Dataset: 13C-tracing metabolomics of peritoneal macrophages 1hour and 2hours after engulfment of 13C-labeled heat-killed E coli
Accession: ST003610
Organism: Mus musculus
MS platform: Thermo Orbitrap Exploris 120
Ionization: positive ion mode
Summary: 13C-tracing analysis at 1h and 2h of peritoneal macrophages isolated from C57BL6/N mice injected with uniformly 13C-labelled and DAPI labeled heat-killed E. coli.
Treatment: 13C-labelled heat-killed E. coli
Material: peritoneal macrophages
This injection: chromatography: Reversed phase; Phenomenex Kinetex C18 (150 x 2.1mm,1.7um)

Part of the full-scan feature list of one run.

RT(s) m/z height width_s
234 181.996 1.9e5 4
234 77.001 1.4e5 6
234 119.029 4.4e5 1
234 100.076 2.3e5 25
234 182.980 2.2e5 4
234 196.994 1.6e5 7
234 300.921 1.5e5 6
234 168.999 1.3e5 5
234 70.013 2.0e5 6
234 201.991 1.3e5 8
235 220.443 1.2e5 2
235 150.996 1.1e5 2
235 98.016 3.3e5 5
235 91.028 1.9e5 12
235 170.961 1.6e5 6
235 99.515 1.9e5 5
235 154.986 1.9e5 3
235 288.891 1.4e5 2
235 69.495 1.2e5 2
235 202.011 8.6e4 3
236 119.029 3.5e5 2
236 94.547 1.4e5 5
236 117.025 1.2e5 4
236 98.016 3.2e5 5
236 138.480 2.1e5 2
236 167.986 1.3e5 6
236 156.991 1.3e6 13
236 131.035 3.8e5 2
236 94.546 1.7e5 6
236 173.001 1.4e5 9
237 171.993 1.4e6 4
237 115.964 1.2e6 2
237 158.003 7.7e5 25
237 404.816 2.9e5 16
237 143.959 2.7e5 6
237 135.970 1.2e5 5
237 150.014 1.0e5 9
237 661.060 1.6e5 2
237 184.989 1.3e5 5
237 157.988 1.3e5 7
237 369.352 1.2e5 9
237 185.983 1.2e5 2
237 83.038 1.1e5 9
237 139.018 1.1e5 7
237 110.023 9.4e5 7
237 660.773 1.6e5 7
237 91.008 1.5e5 4
237 191.001 1.4e5 7
237 660.917 2.1e5 4
237 181.996 1.7e5 11
237 113.518 1.1e5 3
237 96.515 1.0e5 4
237 173.958 8.7e4 6
238 115.964 1.2e6 13
238 110.026 2.0e5 6
238 306.892 1.8e5 8
238 132.976 1.3e5 7
238 578.302 1.3e5 4
238 89.510 1.3e5 3
238 89.003 1.2e5 7
238 143.981 1.1e5 6
238 264.943 1.1e5 4
238 150.996 9.8e4 3
238 112.967 9.6e4 5
238 101.012 1.4e5 4
238 72.937 1.4e5 5
238 83.536 1.4e5 10
238 95.044 1.8e5 4
238 175.492 1.3e5 4
238 296.860 1.1e5 11
238 177.973 8.0e4 12
239 578.177 2.2e5 1
239 182.980 1.7e5 4
239 130.008 1.6e5 6
239 248.902 1.0e5 8
239 119.029 2.5e5 4
239 660.630 2.2e5 4
239 163.984 1.2e5 2
239 157.976 1.1e5 5
239 225.987 9.5e4 7
239 147.971 9.7e5 12
239 110.018 8.2e5 3
239 148.977 7.0e5 4
239 184.961 2.9e5 14
239 110.016 2.5e5 4
239 146.973 1.5e5 5
239 131.022 9.8e4 2
239 180.460 7.8e4 3
240 200.991 2.2e5 10
240 160.970 9.7e4 8
240 242.035 3.3e5 14
240 162.998 1.6e5 6
240 771.068 9.0e4 4
240 127.972 7.7e4 3
240 227.983 7.4e5 11
240 217.998 3.7e5 14
240 131.035 2.0e5 2
240 167.982 1.6e5 8
240 99.516 1.4e5 3
240 172.996 1.3e5 2
240 402.821 7.7e4 1
240 303.884 3.1e5 12
240 146.961 2.9e5 16
240 219.019 2.5e5 14
240 236.939 1.7e5 6
240 274.901 1.3e5 8
240 329.919 8.7e4 6
240 288.892 7.9e4 5
241 299.913 5.6e5 15
241 197.993 2.5e5 11
241 217.003 1.3e5 11
241 363.790 1.1e5 13
241 83.039 8.5e4 2
241 149.956 3.0e5 7
241 160.966 1.2e5 6
241 113.519 8.7e4 2
241 175.977 8.6e4 10
241 294.863 3.0e5 16
241 258.886 1.9e5 11
241 101.012 1.1e5 10
241 201.008 1.6e6 15
241 90.507 1.3e6 1
241 156.976 4.5e5 11
241 275.889 1.6e5 12
241 126.956 1.1e5 11
241 172.994 1.0e5 5
241 148.472 1.0e5 6
242 128.951 1.2e6 18
242 177.975 1.1e5 9
242 153.011 9.6e4 8
242 155.978 8.0e4 6
242 204.967 6.4e5 17
242 770.734 1.6e5 3
242 67.996 1.1e5 2
242 199.013 1.1e5 12
242 408.788 1.0e5 10
242 168.999 8.8e4 5
242 330.916 8.5e4 8
242 426.798 8.4e4 7
242 276.897 7.6e5 21
242 154.992 3.5e5 1
242 214.004 1.4e5 7
242 182.980 1.3e5 2
242 69.495 8.6e4 7
242 308.887 8.5e4 6
242 119.514 8.3e4 6
243 111.522 1.1e6 5
243 302.896 1.9e5 13
243 449.814 1.5e5 12
243 190.004 1.5e5 13
243 143.959 1.5e5 3
243 148.472 1.4e5 2
243 211.438 1.0e5 4
243 82.022 9.5e4 8
243 78.500 8.9e4 6
243 264.873 8.4e4 3
243 297.917 7.9e4 9
243 184.986 1.4e6 2
243 304.892 1.0e6 21
243 156.966 7.4e5 17
243 117.935 1.5e5 9
243 139.041 1.1e5 2
243 127.967 9.2e4 11
243 241.216 8.8e4 5
243 135.970 7.7e4 8
243 99.011 5.7e5 9
243 114.967 4.3e5 15
243 133.975 1.4e5 5
243 185.984 9.1e4 8
243 159.965 4.6e5 14
243 100.014 2.4e5 5
243 138.495 1.0e5 7
243 203.463 9.3e4 4
244 90.507 1.6e6 2
244 130.967 1.1e6 18
244 202.011 1.1e5 1
244 100.932 9.9e4 4
244 81.521 9.2e5 4
244 154.994 2.3e5 4
244 155.003 2.0e5 17
244 158.965 1.7e5 4
244 187.960 2.1e5 11
244 170.469 1.6e5 5
244 132.978 9.5e4 14
244 288.892 8.2e4 7
244 128.971 8.0e4 9
244 148.977 8.4e5 19
244 190.988 1.1e5 11
244 170.981 9.5e4 5
244 104.031 7.6e4 5
245 90.507 1.2e6 2
245 182.980 1.3e5 8
245 96.961 1.5e5 9
245 133.975 1.3e5 9
245 194.982 8.9e4 10
245 174.977 1.7e5 11
245 173.960 9.9e4 2
245 163.984 9.8e4 5
245 121.966 7.8e4 3
245 394.788 8.1e4 6
